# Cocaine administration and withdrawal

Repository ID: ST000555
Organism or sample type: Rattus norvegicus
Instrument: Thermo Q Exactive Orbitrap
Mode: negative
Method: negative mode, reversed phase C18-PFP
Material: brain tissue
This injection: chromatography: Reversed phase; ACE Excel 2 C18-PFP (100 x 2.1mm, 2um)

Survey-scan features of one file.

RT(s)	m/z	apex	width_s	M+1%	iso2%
107	901.1	1.2e4	2	-	-
107	593.3	1.1e4	2	33	-
107	190.1	9.6e3	2	-	-
107	977.2	8.7e3	1	53	-
107	550.8	7.2e3	2	-	-
107	705.1	6.0e3	3	-	-
107	686.3	5.7e3	2	-	-
107	978.6	5.6e3	3	-	-
107	522.2	5.5e3	3	-	-
107	607.2	3.7e4	2	30	-
107	902.1	1.3e4	2	-	-
107	922.1	7.1e3	4	64	-
107	201.2	6.1e3	3	-	-
107	638.2	6.0e3	2	46	-
108	281.2	3.3e4	2	23	-
108	279.2	1.2e4	2	-	-
108	574.1	6.4e3	1	-	-
109	428.1	9.4e3	2	-	-
109	187.2	7.9e3	2	-	-
109	652.9	7.0e3	2	-	-
109	153.1	1.2e4	2	-	-
109	489.0	1.1e4	1	-	-
109	484.0	8.2e3	2	-	-
109	276.2	6.2e3	2	-	-
109	250.1	6.0e3	2	-	-
110	443.2	8.5e3	2	37	-
110	355.2	1.1e4	2	-	-
111	270.1	1.5e4	2	-	-
111	341.1	1.2e4	2	-	-
111	436.2	1.2e4	3	26	-
111	781.0	7.7e3	3	-	-
111	423.2	5.9e3	2	-	-
111	386.2	5.9e3	6	-	-
111	368.2	8.5e3	2	-	-
111	304.1	5.7e3	3	-	-
112	272.0	3.2e4	3	16	-
112	374.1	8.5e3	3	-	-
112	705.1	8.4e3	2	44	-
112	381.3	6.6e3	3	40	-
112	704.4	5.5e3	3	-	-
112	488.1	1.6e4	2	-	-
112	356.0	1.5e4	2	-	-
112	241.1	1.2e4	2	-	-
112	228.1	6.5e3	2	-	-
112	530.3	6.4e3	5	-	-
112	125.1	6.1e3	4	-	-
113	414.2	1.8e4	2	40	-
113	274.1	1.7e4	2	-	-
113	349.2	1.0e4	3	-	-
113	521.2	9.2e3	2	43	-
113	284.4	8.8e3	4	-	-
113	520.3	7.0e3	2	-	-
113	379.1	6.7e3	4	-	-
113	526.2	3.4e4	2	25	12
113	596.4	1.3e4	3	53	-
113	332.2	1.3e4	2	32	-
113	331.1	1.2e4	2	-	-
113	337.2	8.0e3	2	-	-
113	239.1	7.5e3	2	-	-
113	401.3	7.5e3	2	-	-
113	551.2	7.5e3	3	-	-
114	218.1	3.7e4	2	-	-
114	715.3	3.2e4	2	53	14
114	249.1	2.4e4	2	21	-
114	215.1	2.1e4	2	-	-
114	358.2	2.0e4	2	36	-
114	231.2	1.4e4	2	20	-
114	540.4	1.3e4	2	-	-
114	315.2	1.3e4	2	-	-
114	344.3	1.2e4	2	-	-
114	560.3	1.1e4	2	47	-
114	385.2	9.8e3	3	-	-
114	541.4	9.3e3	1	-	-
114	170.2	9.1e3	2	-	-
114	714.3	9.1e3	3	-	-
114	542.3	8.8e3	2	36	-
114	580.4	7.8e3	3	31	-
114	836.3	6.5e3	3	35	-
114	774.8	6.0e3	3	-	-
114	388.1	5.9e3	2	-	-
114	154.1	5.7e3	3	-	-
114	245.1	3.6e4	2	18	-
114	187.1	1.4e4	2	22	-
114	506.2	6.7e3	2	-	-
114	477.3	6.4e3	3	-	-
114	463.3	6.1e3	3	-	-
115	240.1	1.1e4	2	-	-
115	360.2	6.4e3	3	-	-
115	476.2	5.9e3	4	-	-
115	377.2	5.8e3	5	-	-
115	655.1	5.8e3	4	-	-
115	549.1	2.9e4	2	44	-
115	308.2	1.1e4	6	-	-
115	314.2	9.7e3	2	-	-
115	301.2	9.3e3	2	-	-
115	940.9	8.3e3	4	41	-
115	691.3	6.8e3	3	-	-
115	298.2	6.1e3	3	-	-
115	719.2	5.8e3	5	-	-
115	572.2	5.6e3	3	-	-
